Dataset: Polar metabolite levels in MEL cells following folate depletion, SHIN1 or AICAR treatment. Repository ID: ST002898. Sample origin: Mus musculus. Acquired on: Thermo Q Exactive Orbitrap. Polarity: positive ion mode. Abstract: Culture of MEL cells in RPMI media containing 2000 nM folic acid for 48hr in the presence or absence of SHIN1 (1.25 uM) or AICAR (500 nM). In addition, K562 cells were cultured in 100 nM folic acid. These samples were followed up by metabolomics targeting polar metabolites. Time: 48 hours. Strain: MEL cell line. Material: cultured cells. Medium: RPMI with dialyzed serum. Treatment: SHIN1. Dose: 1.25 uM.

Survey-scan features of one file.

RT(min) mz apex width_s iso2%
17.87 621.857 2.1e5 6 -
17.87 793.766 2.0e5 10 -
17.87 613.340 1.9e5 7 -
17.87 308.886 1.8e5 31 -
17.87 464.857 3.2e5 18 -
17.89 674.839 6.7e5 18 -
17.89 864.785 5.2e5 14 -
17.89 833.786 5.2e5 16 -
17.89 112.112 2.9e5 344 -
17.89 91.717 2.7e5 14 -
17.89 531.833 2.5e5 10 -
17.89 699.797 2.4e5 18 -
17.89 526.832 2.1e5 14 -
17.90 292.921 1.9e5 10 -
17.92 844.776 7.6e5 17 -
17.92 605.793 4.5e5 17 -
17.92 656.803 3.9e5 17 -
17.92 404.887 3.5e5 21 -
17.92 554.815 3.3e5 20 -
17.92 128.940 3.1e5 13 -
17.92 615.814 3.1e5 13 -
17.92 168.939 2.4e5 11 -
17.92 705.839 2.1e5 6 -
17.92 286.928 2.0e5 33 -
17.92 274.890 1.9e5 6 -
17.94 212.936 1.7e6 23 -
17.94 341.885 1.3e6 21 -
17.94 541.820 8.9e5 16 -
17.94 742.758 8.8e5 18 -
17.94 447.850 8.1e5 21 -
17.94 274.936 7.2e5 17 -
17.94 528.857 7.1e5 6 -
17.94 466.857 6.8e5 14 -
17.94 393.864 6.6e5 17 -
17.94 128.914 6.2e5 13 -
17.94 778.831 5.3e5 18 -
17.94 360.878 5.3e5 7 -
17.94 169.950 4.7e5 26 -
17.94 571.851 4.1e5 18 -
17.94 413.874 3.9e5 20 -
17.94 990.759 3.5e5 16 -
17.94 895.785 3.2e5 14 -
17.94 950.740 3.1e5 18 -
17.94 340.861 2.7e5 21 -
17.94 128.966 2.7e5 11 -
17.94 932.704 2.6e5 21 -
17.94 866.730 2.5e5 7 -
17.94 371.882 1.9e5 4 -
17.94 274.923 1.9e5 21 -
17.96 398.885 9.1e5 20 -
17.96 550.839 8.7e5 16 -
17.96 319.904 6.5e5 20 -
17.96 561.829 6.2e5 18 -
17.96 128.962 5.5e5 23 -
17.96 466.842 4.9e5 14 -
17.96 274.895 4.4e5 22 -
17.96 517.866 3.8e5 13 -
17.96 547.835 3.7e5 9 -
17.96 320.904 3.7e5 20 -
17.96 536.843 3.1e5 3 -
17.96 505.843 3.0e5 7 -
17.96 625.802 2.7e5 6 -
17.96 620.825 2.6e5 7 -
17.96 444.874 2.6e5 10 -
17.96 589.825 2.4e5 14 -
17.96 516.835 2.3e5 8 -
17.96 883.761 2.2e5 7 -
17.96 631.816 2.2e5 11 -
17.96 686.331 2.2e5 6 -
17.96 593.807 2.1e5 7 -
17.96 549.807 2.0e5 17 -
17.96 578.834 1.9e5 13 -
17.96 340.904 1.8e5 21 -
17.97 485.834 2.3e5 11 -
17.97 317.916 2.0e5 17 -
17.99 497.857 6.6e5 17 -
17.99 673.807 3.0e5 13 -
17.99 662.817 2.7e5 11 -
17.99 651.825 2.6e5 11 -
17.99 600.816 2.2e5 11 -
17.99 454.833 2.0e5 4 -
17.99 757.789 2.0e5 6 -
17.99 693.816 2.0e5 10 -
17.99 642.807 2.0e5 7 -
17.99 640.834 2.0e5 9 -
17.99 852.762 2.0e5 7 -
17.99 715.799 1.8e5 10 -
18.01 128.949 1.7e6 16 -
18.01 78.956 1.4e6 9 -
18.01 128.993 5.6e5 16 -
18.01 777.799 2.9e5 7 -
18.01 527.826 2.3e5 14 -
18.01 704.807 2.2e5 10 -
18.01 684.798 2.2e5 10 -
18.01 830.781 1.9e5 9 -
18.01 860.748 1.9e5 10 -
18.01 726.790 1.9e5 13 -
18.03 609.834 3.6e5 10 -
18.03 128.940 2.5e5 6 -
18.06 568.785 1.6e6 14 -
